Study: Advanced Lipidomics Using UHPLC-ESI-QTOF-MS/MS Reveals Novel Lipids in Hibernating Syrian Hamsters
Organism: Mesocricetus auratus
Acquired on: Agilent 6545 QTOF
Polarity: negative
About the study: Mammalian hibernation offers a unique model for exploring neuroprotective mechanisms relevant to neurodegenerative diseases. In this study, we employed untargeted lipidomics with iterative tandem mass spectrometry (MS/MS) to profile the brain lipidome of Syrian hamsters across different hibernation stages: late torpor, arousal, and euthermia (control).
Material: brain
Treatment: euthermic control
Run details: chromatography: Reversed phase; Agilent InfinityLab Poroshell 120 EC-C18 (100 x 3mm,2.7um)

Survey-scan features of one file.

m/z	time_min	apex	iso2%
936.606	4.84	2.2e3	30
872.563	4.85	1.4e3	-
850.523	4.85	1.3e3	-
856.567	4.85	1.1e3	-
158.974	4.86	1.8e3	-
471.280	4.86	1.7e3	-
1208.574	4.86	1.2e3	-
427.342	4.86	5.0e3	-
411.347	4.86	3.0e3	-
419.312	4.86	1.5e3	-
745.600	4.87	1.2e3	-
806.987	4.87	1.0e3	-
435.293	4.88	1.1e3	-
917.537	4.89	2.6e3	-
770.500	4.90	1.6e3	-
820.514	4.91	1.4e3	-
824.540	4.91	1.1e3	-
483.348	4.91	1.0e3	-
916.471	4.92	2.2e3	-
957.470	4.92	1.2e3	-
916.589	4.93	2.4e3	-
423.305	4.93	1.0e3	-
1105.037	4.93	1.0e3	-
383.352	4.94	5.6e3	-
421.305	4.94	2.1e3	-
865.501	4.94	1.9e3	-
998.590	4.94	1.2e3	-
1084.031	4.97	7.1e3	-
1095.022	4.97	4.6e3	-
1177.022	4.97	9.5e2	-
1136.024	4.98	2.3e3	-
860.596	4.99	1.0e3	-
471.368	5.00	5.3e3	-
796.512	5.01	2.2e3	-
920.612	5.01	8.7e3	20
477.357	5.01	5.7e3	-
126.057	5.01	1.1e3	-
594.509	5.02	4.3e3	-
708.503	5.02	1.4e3	-
842.552	5.02	1.1e3	-
679.528	5.02	1.0e3	-
1115.019	5.03	7.1e3	-
654.530	5.03	6.4e3	10
680.525	5.03	3.8e3	14
630.485	5.03	2.5e3	38
1167.011	5.03	1.6e3	-
1433.032	5.03	1.1e3	-
1137.513	5.03	1.1e3	-
1432.696	5.03	9.7e2	-
657.505	5.04	6.1e3	14
904.617	5.04	2.8e3	31
1156.019	5.04	2.8e3	-
780.517	5.04	2.7e3	26
641.509	5.04	2.7e3	-
479.371	5.04	2.0e3	-
664.530	5.04	1.9e3	-
841.502	5.04	1.4e3	-
614.491	5.04	9.9e2	-
1197.520	5.04	9.5e2	-
638.535	5.05	4.2e3	-
1126.009	5.05	2.1e3	-
752.495	5.05	1.4e3	-
669.603	5.07	2.5e3	-
431.335	5.08	1.9e3	69
451.337	5.08	1.5e3	54
447.292	5.08	1.3e3	-
918.595	5.08	9.9e2	-
607.421	5.09	4.1e3	12
641.571	5.09	2.4e3	-
639.538	5.09	1.7e3	-
520.351	5.09	1.2e3	-
778.501	5.10	2.0e3	-
917.538	5.10	1.7e3	27
758.532	5.10	1.3e3	-
828.619	5.12	1.5e3	-
636.520	5.15	3.2e3	-
762.507	5.15	1.2e3	-
393.317	5.15	1.0e3	-
663.520	5.15	9.8e2	-
521.274	5.15	3.5e3	-
537.378	5.15	2.3e3	-
639.494	5.15	1.6e3	-
172.998	5.16	1.2e3	-
932.583	5.17	5.3e3	18
998.591	5.17	1.6e3	-
916.588	5.18	2.7e3	-
1014.586	5.18	2.7e3	26
804.519	5.18	2.2e3	-
876.593	5.18	1.4e3	-
426.366	5.18	1.3e3	-
901.543	5.18	1.3e3	-
151.995	5.19	3.3e3	-
519.347	5.19	2.8e3	-
1096.587	5.19	1.4e3	-
520.283	5.19	9.6e2	-
517.297	5.20	1.8e3	-
112.985	5.21	8.4e3	-
902.602	5.21	1.5e3	30
519.280	5.22	2.3e3	-
922.628	5.22	9.5e2	-
788.523	5.23	1.8e3	-
756.517	5.23	1.1e3	-
518.299	5.23	1.0e3	-
513.335	5.24	5.8e3	36
461.361	5.24	2.2e3	-
749.518	5.24	1.3e3	-
748.512	5.25	1.4e3	-
351.289	5.25	1.0e3	-
171.102	5.25	1.6e3	-
1516.835	5.26	1.5e3	44
1064.532	5.26	1.2e3	-
914.573	5.27	1.1e3	-
732.517	5.27	1.0e3	-
738.507	5.27	9.8e2	-
832.569	5.28	4.2e3	-
774.527	5.28	2.1e3	-
522.276	5.29	1.3e3	-
168.971	5.30	2.7e3	-
860.599	5.30	1.3e3	24
497.384	5.30	1.5e3	-
780.517	5.31	3.9e3	-
917.538	5.33	4.1e3	22
905.517	5.35	1.4e3	-
764.522	5.35	3.1e3	-
867.518	5.35	9.8e2	-
152.991	5.36	6.2e3	-
938.484	5.36	4.5e3	-
949.475	5.36	1.9e3	-
1020.487	5.37	1.0e3	-
775.527	5.38	1.1e3	-
759.536	5.39	1.5e3	-
470.278	5.40	4.8e3	-
754.506	5.40	1.9e3	-
571.414	5.41	5.2e3	14
758.533	5.41	3.1e3	-
794.510	5.41	2.1e3	-
634.410	5.41	2.1e3	-
800.934	5.41	1.2e3	-
793.521	5.41	9.9e2	-
1542.851	5.42	3.0e3	41
1000.485	5.42	2.7e3	-
767.486	5.42	2.7e3	21
770.503	5.42	2.0e3	-
657.430	5.42	1.9e3	-
131.034	5.42	1.5e3	-
1062.466	5.42	1.4e3	-
1000.985	5.42	1.3e3	-
1040.482	5.44	2.0e3	-
127.076	5.45	1.4e3	-
636.519	5.45	1.1e3	-
171.065	5.46	2.0e3	-
121.029	5.46	1.4e3	-
633.406	5.46	1.1e3	-
872.563	5.46	1.1e3	-
660.425	5.47	3.1e3	-
901.543	5.47	1.8e3	24
873.570	5.47	9.7e2	-
597.430	5.48	4.8e3	12
127.054	5.48	3.6e3	-
116.928	5.48	2.7e3	-
683.446	5.48	2.1e3	-
881.517	5.49	1.2e3	-
742.538	5.50	2.1e3	-
817.502	5.50	1.7e3	-
981.465	5.50	1.0e3	-
117.018	5.50	9.9e2	-
1042.460	5.50	9.6e2	-
999.481	5.50	4.6e3	-
425.363	5.50	4.6e3	-
115.920	5.50	2.1e3	-
1021.464	5.50	1.6e3	-
904.618	5.50	1.3e3	-
397.367	5.50	1.1e3	-
101.060	5.50	1.1e3	-
946.457	5.50	9.5e2	-
969.471	5.51	3.5e3	-
764.523	5.51	2.7e3	-
1051.473	5.51	2.4e3	-
899.528	5.51	1.7e3	-
482.298	5.51	1.5e3	-
269.211	5.51	1.4e3	-
902.601	5.51	1.3e3	-
743.486	5.51	1.3e3	-
278.186	5.51	1.1e3	-
102.931	5.51	1.0e3	-
1010.472	5.52	3.3e3	-
819.517	5.52	1.5e3	-
187.097	5.52	1.5e3	-
497.339	5.52	1.2e3	-
126.058	5.52	1.1e3	-
185.081	5.52	9.9e2	-
1052.477	5.53	1.6e3	-
376.285	5.54	3.4e3	-
745.500	5.54	9.6e2	-
309.172	5.55	1.4e3	-
820.524	5.55	8.1e3	65
459.368	5.55	2.5e3	-
485.384	5.61	2.2e3	-
878.610	5.62	1.3e3	-
375.326	5.62	1.2e3	-
170.832	5.62	1.1e3	-
793.503	5.63	1.7e3	-
517.297	5.64	1.2e3	-
734.913	5.65	3.6e3	-
775.914	5.66	1.8e3	-
794.502	5.66	1.7e3	-
796.513	5.66	1.4e3	-
798.528	5.68	4.4e3	16
442.390	5.68	1.1e3	-
167.975	5.71	1.0e3	-
1151.041	5.73	1.1e3	-
782.532	5.74	2.7e3	28
1109.038	5.74	2.4e3	-
477.357	5.74	1.2e3	-
468.405	5.75	2.3e3	-
886.532	5.75	1.2e3	-
1150.038	5.75	1.1e3	-
1098.047	5.76	3.4e3	-
1109.540	5.76	2.6e3	-
742.538	5.77	1.9e3	-
445.367	5.77	1.7e3	-
862.615	5.77	1.5e3	-
808.544	5.79	1.6e3	-
396.315	5.80	1.1e3	-
439.378	5.80	3.3e3	-
1045.523	5.82	1.3e3	-
792.553	5.82	1.0e3	-
963.520	5.83	2.3e3	24
1170.034	5.83	1.2e3	27
788.523	5.83	9.7e2	-
1077.042	5.84	6.3e3	-
1088.033	5.84	4.6e3	-
1129.034	5.84	2.4e3	-
808.530	5.84	1.1e3	-
1140.024	5.84	9.8e2	-
857.653	5.85	2.2e3	-
892.626	5.85	1.3e3	-
919.646	5.85	1.2e3	-
1170.537	5.85	1.2e3	-
638.535	5.86	1.5e3	-
440.382	5.86	9.9e2	-
411.383	5.87	1.2e3	-
176.949	5.87	1.0e3	-
780.523	5.89	3.4e3	-
764.522	5.89	2.4e3	-
856.650	5.90	4.1e3	-
816.518	5.90	1.5e3	-
473.385	5.90	3.0e3	-
479.372	5.90	1.1e3	-
781.477	5.90	1.1e3	-
733.548	5.91	2.3e3	18
102.965	5.92	1.4e3	-
146.967	5.93	1.2e3	-
168.971	5.94	3.1e3	-
798.528	5.94	1.8e3	-
907.532	5.94	1.5e3	-
754.503	5.94	1.0e3	-
611.446	5.99	9.6e2	-
417.333	6.00	4.6e3	-
965.514	6.00	1.9e3	-
1021.523	6.00	8.0e3	16
1103.526	6.00	3.2e3	26
1185.528	6.00	1.9e3	25
1043.505	6.00	1.4e3	-
395.313	6.01	3.3e3	-
391.357	6.01	1.3e3	-
793.503	6.02	4.1e3	25
1047.518	6.02	1.1e3	-
904.621	6.02	9.5e2	-
566.478	6.03	3.1e3	-
790.503	6.03	2.6e3	-
780.517	6.05	2.3e3	-
792.531	6.05	1.8e3	-
567.481	6.05	1.3e3	-
719.486	6.06	1.3e3	-
834.585	6.07	2.0e3	26
878.613	6.09	2.0e3	-
862.616	6.09	1.1e3	-
916.595	6.10	1.3e3	-
804.517	6.10	4.9e3	-
915.598	6.10	1.3e3	-
508.356	6.11	1.0e3	-
236.078	6.12	3.4e3	-
1129.540	6.12	1.6e3	-
449.339	6.12	1.4e3	-
759.563	6.12	1.3e3	-
783.536	6.12	1.2e3	-
965.535	6.13	6.2e3	19
1047.538	6.13	2.7e3	24
882.528	6.13	2.3e3	-
451.330	6.13	1.3e3	-
433.368	6.13	1.3e3	-
213.058	6.13	1.0e3	-
101.933	6.15	2.7e3	-
806.539	6.15	4.1e3	-
716.522	6.15	1.5e3	-
278.186	6.15	1.2e3	-
864.537	6.15	9.6e2	-
819.517	6.16	4.5e3	26
291.199	6.16	4.5e3	-
1626.869	6.16	3.0e3	52
816.517	6.16	2.2e3	-
319.230	6.16	1.5e3	-
828.479	6.16	1.5e3	-
481.425	6.16	9.8e2	-
806.497	6.17	5.1e3	-
903.651	6.17	3.2e3	24
840.656	6.17	2.9e3	21
499.399	6.17	2.7e3	-
594.455	6.17	2.2e3	-
1648.851	6.17	1.4e3	62
132.922	6.17	1.3e3	-
926.671	6.17	1.2e3	-
801.942	6.18	8.7e3	-
771.931	6.18	4.9e3	-
1566.848	6.18	3.8e3	46
876.631	6.18	1.7e3	-
766.536	6.18	1.4e3	29
1545.371	6.18	1.4e3	-
745.501	6.19	6.6e3	25
1567.351	6.19	1.3e3	-
818.536	6.19	1.3e3	-
145.050	6.19	1.2e3	-
946.928	6.19	1.1e3	-
935.936	6.19	1.0e3	-
851.505	6.20	1.3e3	-
830.533	6.21	3.1e3	-
766.503	6.23	1.7e3	-
859.532	6.25	1.6e3	-
798.528	6.25	1.3e3	-
486.415	6.25	9.5e2	-
833.515	6.26	2.9e3	-
764.522	6.26	2.1e3	-
808.547	6.26	1.5e3	-
792.552	6.26	9.7e2	-
834.510	6.28	3.7e3	20
854.494	6.28	1.6e3	-
832.513	6.29	5.0e3	-
756.518	6.30	9.5e2	-
952.500	6.30	2.4e3	-
963.491	6.30	1.0e3	-
780.517	6.31	2.4e3	-
758.497	6.34	1.2e3	-
742.537	6.34	1.0e3	-
795.517	6.35	6.1e3	18
904.542	6.35	5.1e3	20
912.574	6.35	1.4e3	-
1382.814	6.35	1.1e3	-
800.523	6.35	1.1e3	-
792.518	6.35	2.3e3	-
986.545	6.35	1.6e3	28
782.497	6.37	3.2e3	-
942.486	6.38	3.1e3	-
804.478	6.39	1.0e3	-
782.529	6.40	1.7e3	-
1013.497	6.40	1.4e3	-
779.591	6.40	2.1e3	-
932.999	6.40	1.9e3	-
715.972	6.40	1.7e3	-
760.492	6.43	2.1e3	-
1179.734	6.45	1.3e3	45
859.532	6.45	1.3e3	-
792.552	6.45	9.7e2	-
771.517	6.48	3.2e3	-
733.481	6.48	1.4e3	-
183.102	6.49	1.4e3	-
379.357	6.50	2.3e3	-
931.494	6.50	6.3e3	-
996.009	6.50	5.3e3	-
838.559	6.50	1.1e3	-
808.514	6.51	2.8e3	108
972.495	6.51	1.9e3	-
774.509	6.52	2.6e3	-
997.012	6.53	1.5e3	-
773.532	6.54	2.8e3	-
147.004	6.54	1.8e3	-
983.991	6.54	1.4e3	-
871.533	6.55	6.0e3	18
798.528	6.56	2.7e3	-
767.497	6.56	1.8e3	-
776.522	6.56	9.8e2	-
392.353	6.57	2.0e3	-
599.445	6.57	1.7e3	-
453.394	6.58	2.7e3	-
469.298	6.58	1.6e3	-
1052.554	6.58	1.2e3	35
848.555	6.59	6.2e3	27
910.530	6.59	9.6e2	-
788.523	6.60	4.8e3	16
711.477	6.60	1.2e3	-
914.542	6.60	1.1e3	-
970.550	6.60	3.2e3	31
625.461	6.61	3.1e3	15
688.457	6.61	1.5e3	-
992.532	6.61	1.3e3	-
352.998	6.61	1.2e3	-
843.538	6.62	1.5e3	-
654.530	6.63	9.7e2	-
180.974	6.65	1.3e3	-
800.523	6.65	1.7e3	-
